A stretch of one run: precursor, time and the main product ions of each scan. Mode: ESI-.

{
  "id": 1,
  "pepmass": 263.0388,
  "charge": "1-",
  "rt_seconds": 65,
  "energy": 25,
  "Mz": [76.9553, 85.0277, 89.0227, 95.0124, 99.0069, 101.0226, 112.9860, 113.0226, 119.0332, 135.0290, 142.9969, 143.0326, 147.0654, 151.0242, 173.0069, 195.0481, 230.1000, 263.0404],
  "RelativeIntensity": [2, 5, 100, 2, 8, 39, 10, 24, 25, 5, 21, 2, 4, 21, 11, 3, 3, 4]
}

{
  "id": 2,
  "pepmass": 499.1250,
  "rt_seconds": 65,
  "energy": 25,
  "Mz": [89.0227, 110.9146, 124.0054, 125.0956, 135.0553, 149.0709, 157.0097, 187.0951, 243.1207, 255.2310, 261.1330],
  "RelativeIntensity": [100, 12, 15, 76, 11, 13, 94, 39, 28, 67, 30]
}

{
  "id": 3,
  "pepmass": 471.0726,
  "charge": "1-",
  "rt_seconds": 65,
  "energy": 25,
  "Mz": [89.0225, 97.0283, 97.0643, 101.0228, 104.0342, 113.0230, 119.0334, 128.9577, 142.9740, 143.0335, 161.0436, 179.0542, 187.0601, 218.9800, 221.0653, 255.2298, 263.0748, 281.0863, 287.6814, 305.0261, 341.1058, 431.9304],
  "RelativeIntensity": [5, 4, 3, 12, 2, 3, 3, 100, 4, 7, 40, 12, 2, 3, 25, 2, 3, 2, 2, 24, 4, 2]
}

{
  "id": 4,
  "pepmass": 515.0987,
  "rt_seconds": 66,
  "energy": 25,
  "Mz": [89.0227, 131.1371, 161.0435, 172.9834, 221.0656],
  "RelativeIntensity": [100, 6, 6, 47, 9]
}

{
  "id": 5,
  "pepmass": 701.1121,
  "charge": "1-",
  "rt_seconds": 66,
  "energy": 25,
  "Mz": [89.0226, 101.0229, 112.9840, 128.9575, 143.0336, 161.0434, 179.0543, 230.9950, 260.9431, 276.1553, 289.0529, 341.1059, 383.1170, 425.1289, 451.1044, 535.0638, 545.1711, 598.7401],
  "RelativeIntensity": [17, 25, 80, 16, 18, 98, 35, 16, 11, 10, 17, 21, 100, 12, 60, 21, 28, 11]
}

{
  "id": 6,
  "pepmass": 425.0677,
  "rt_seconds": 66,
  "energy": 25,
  "Mz": [83.0123, 87.0073, 89.0226, 95.0123, 97.0279, 101.0226, 113.0224, 115.0389, 119.0333, 131.0333, 142.9738, 143.0334, 149.0436, 156.9897, 161.0436, 172.9844, 179.0545, 188.9467, 221.0647, 221.0899, 263.0753, 305.0271],
  "RelativeIntensity": [5, 4, 36, 3, 16, 51, 15, 6, 9, 3, 5, 18, 3, 5, 64, 10, 27, 4, 100, 3, 4, 15]
}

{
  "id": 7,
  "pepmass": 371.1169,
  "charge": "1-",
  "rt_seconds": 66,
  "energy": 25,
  "Mz": [86.8780, 89.0227, 94.9713, 110.9311, 118.9289, 144.8885, 174.9536, 202.9021, 218.9808, 221.0660, 334.8016],
  "RelativeIntensity": [4, 100, 5, 5, 8, 7, 6, 7, 17, 10, 5]
}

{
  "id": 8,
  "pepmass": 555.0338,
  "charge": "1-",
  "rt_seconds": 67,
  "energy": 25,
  "Mz": [110.9287, 128.9576, 161.0433, 230.0015, 245.1715, 411.8869, 421.0854],
  "RelativeIntensity": [35, 100, 69, 60, 44, 38, 40]
}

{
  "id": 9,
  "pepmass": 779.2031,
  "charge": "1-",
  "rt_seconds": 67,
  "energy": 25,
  "Mz": [112.9840, 141.0153, 143.0327, 161.0440, 289.0520, 383.1185, 451.1040, 511.9644, 545.1687, 567.1528, 613.1545],
  "RelativeIntensity": [24, 13, 10, 19, 11, 18, 29, 7, 100, 18, 54]
}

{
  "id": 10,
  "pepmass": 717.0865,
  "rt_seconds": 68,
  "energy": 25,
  "Mz": [101.0229, 102.1258, 116.1278, 128.9576, 161.0434, 179.0548, 213.0464, 249.8826, 253.1681, 341.1063, 383.1167, 388.9805, 408.2901, 448.1570, 467.0779, 503.1557, 595.3284],
  "RelativeIntensity": [18, 11, 12, 14, 78, 13, 11, 14, 11, 17, 100, 13, 12, 13, 45, 14, 13]
}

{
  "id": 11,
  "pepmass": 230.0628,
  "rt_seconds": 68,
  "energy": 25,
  "Mz": [75.0704, 88.0812, 89.0227, 93.0165, 99.9237, 118.0491, 129.9798, 146.0637, 185.9602, 186.0358, 230.0614],
  "RelativeIntensity": [2, 2, 35, 2, 3, 100, 2, 3, 6, 5, 25]
}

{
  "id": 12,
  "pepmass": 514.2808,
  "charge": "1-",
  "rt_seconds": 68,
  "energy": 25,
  "Mz": [128.5665, 514.2806],
  "RelativeIntensity": [1, 100]
}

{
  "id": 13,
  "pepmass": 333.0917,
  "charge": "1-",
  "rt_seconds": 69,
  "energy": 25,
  "Mz": [89.0227, 110.9215, 111.0185, 112.9837, 151.1951, 179.2286, 180.9722, 200.0549, 221.0643, 228.8436, 243.0603, 265.1457],
  "RelativeIntensity": [100, 2, 2, 36, 2, 2, 2, 6, 5, 2, 29, 3]
}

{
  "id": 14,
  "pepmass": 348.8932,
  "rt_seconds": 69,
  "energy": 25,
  "Mz": [112.9838, 140.9263, 144.0829, 145.0606, 180.9708, 221.0648],
  "RelativeIntensity": [100, 3, 3, 4, 7, 6]
}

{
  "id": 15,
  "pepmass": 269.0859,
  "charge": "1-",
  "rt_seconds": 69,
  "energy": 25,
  "Mz": [89.0227, 101.0228, 113.0228, 119.0333, 179.0549, 227.8796],
  "RelativeIntensity": [100, 1, 1, 3, 1, 2]
}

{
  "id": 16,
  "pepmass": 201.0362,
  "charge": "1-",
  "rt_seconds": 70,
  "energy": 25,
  "Mz": [89.0226, 139.1111, 201.0362],
  "RelativeIntensity": [100, 1, 10]
}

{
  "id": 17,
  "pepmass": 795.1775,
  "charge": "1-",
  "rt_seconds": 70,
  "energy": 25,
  "Mz": [89.0224, 101.0229, 110.9369, 112.9842, 143.0334, 161.0436, 179.0547, 221.0649, 226.7697, 246.2665, 263.0769, 341.1075, 383.1174, 421.0740, 425.1279, 467.0783, 545.1689, 583.1216, 587.1740, 629.1303],
  "RelativeIntensity": [7, 16, 5, 6, 8, 61, 15, 8, 11, 5, 6, 16, 39, 8, 12, 8, 100, 8, 8, 16]
}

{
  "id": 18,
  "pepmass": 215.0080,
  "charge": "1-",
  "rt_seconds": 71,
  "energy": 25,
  "Mz": [214.9585, 215.0078, 215.1259],
  "RelativeIntensity": [1, 100, 1]
}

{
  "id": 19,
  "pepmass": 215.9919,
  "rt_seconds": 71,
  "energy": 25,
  "Mz": [89.0226, 104.0336, 144.0070, 148.0420, 215.9916],
  "RelativeIntensity": [2, 4, 2, 1, 100]
}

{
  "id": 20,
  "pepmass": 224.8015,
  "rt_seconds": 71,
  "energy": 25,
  "Mz": [89.0226, 96.9584, 112.9839, 113.0231, 119.0329, 126.9034, 131.0108, 157.0095, 163.1109, 181.1211, 181.1571, 224.8015],
  "RelativeIntensity": [9, 1, 6, 1, 1, 7, 5, 4, 3, 1, 1, 100]
}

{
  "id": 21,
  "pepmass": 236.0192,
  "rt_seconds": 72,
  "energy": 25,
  "Mz": [89.0228, 89.9869, 103.9186, 108.0107, 124.0055, 146.9370, 168.0255, 190.9655, 217.8826, 221.0813, 236.0193],
  "RelativeIntensity": [9, 1, 6, 3, 100, 2, 10, 1, 1, 1, 6]
}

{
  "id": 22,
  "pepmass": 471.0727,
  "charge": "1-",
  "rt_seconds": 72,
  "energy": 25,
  "Mz": [83.0121, 89.0226, 89.0854, 97.0640, 100.0932, 101.0226, 113.0224, 128.9577, 143.0330, 159.0641, 161.0437, 168.0316, 174.9547, 179.0540, 218.9799, 221.0645, 255.2316, 282.9372, 305.0243, 381.1225],
  "RelativeIntensity": [4, 9, 5, 9, 4, 13, 6, 100, 6, 5, 48, 5, 5, 15, 17, 27, 7, 5, 29, 5]
}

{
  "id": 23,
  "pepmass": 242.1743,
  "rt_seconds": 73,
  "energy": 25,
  "Mz": [78.9572, 89.0229, 152.9939, 168.0265, 168.0412, 174.0192, 181.1578, 224.1638, 225.1483, 227.0526, 242.1741],
  "RelativeIntensity": [5, 4, 4, 3, 13, 2, 5, 2, 16, 6, 100]
}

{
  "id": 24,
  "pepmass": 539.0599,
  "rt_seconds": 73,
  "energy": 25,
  "Mz": [101.0223, 107.0738, 112.9754, 112.9837, 134.8217, 158.9481, 160.1846, 161.0440, 168.0368, 174.7924, 179.0538, 218.9799, 221.0628, 383.1149, 425.1256, 471.0209, 471.1483],
  "RelativeIntensity": [41, 20, 22, 83, 20, 19, 23, 100, 20, 20, 43, 34, 26, 58, 27, 25, 20]
}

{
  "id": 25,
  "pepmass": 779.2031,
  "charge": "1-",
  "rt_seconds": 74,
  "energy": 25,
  "Mz": [112.9841, 161.0434, 184.1537, 187.1925, 192.2029, 229.0314, 288.2887, 319.6908, 383.1186, 451.1031, 545.1677, 567.1497, 613.1555],
  "RelativeIntensity": [32, 26, 11, 11, 12, 16, 12, 11, 12, 39, 100, 19, 51]
}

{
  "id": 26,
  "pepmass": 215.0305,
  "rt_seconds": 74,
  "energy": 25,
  "Mz": [214.9590, 215.0078, 215.0466, 215.0570, 215.1258],
  "RelativeIntensity": [1, 100, 1, 1, 1]
}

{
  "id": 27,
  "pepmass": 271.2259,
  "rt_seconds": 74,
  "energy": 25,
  "Mz": [89.0227, 89.0777, 90.0260, 91.0267, 102.9549, 107.9143, 118.9177, 118.9285, 124.0054, 156.9979, 168.0418, 186.9272, 203.0033, 225.2199, 271.2256],
  "RelativeIntensity": [40, 2, 4, 9, 7, 2, 2, 2, 22, 11, 2, 20, 3, 5, 100]
}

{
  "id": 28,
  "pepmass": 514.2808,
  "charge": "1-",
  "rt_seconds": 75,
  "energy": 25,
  "Mz": [136.8984, 209.0352, 308.2162, 346.0665, 514.2806],
  "RelativeIntensity": [1, 1, 1, 1, 100]
}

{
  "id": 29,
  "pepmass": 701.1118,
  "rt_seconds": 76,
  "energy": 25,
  "Mz": [88.0624, 89.0224, 101.0225, 112.9839, 161.0437, 179.0534, 260.9712, 341.1051, 383.1155, 451.1029, 489.0634, 535.0615, 545.1649],
  "RelativeIntensity": [15, 20, 32, 69, 69, 35, 17, 25, 100, 55, 21, 20, 29]
}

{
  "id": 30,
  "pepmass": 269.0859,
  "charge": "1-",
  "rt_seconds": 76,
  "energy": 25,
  "Mz": [89.0227, 101.0229, 113.0228, 119.0332, 227.8786],
  "RelativeIntensity": [100, 2, 2, 2, 1]
}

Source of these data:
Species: Mus musculus
Acquired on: Thermo Q Exactive Plus Orbitrap
Sample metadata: genotype: LBP overexpression knock-in (LBP KI/KI); time: 16 weeks; material: liver; method: negative mode, reversed phase C18; treatment: normal diet; chromatography: Reversed phase; ACQUITY UPLC CSH C18 (100 x 2.1mm,1.7um)
Project: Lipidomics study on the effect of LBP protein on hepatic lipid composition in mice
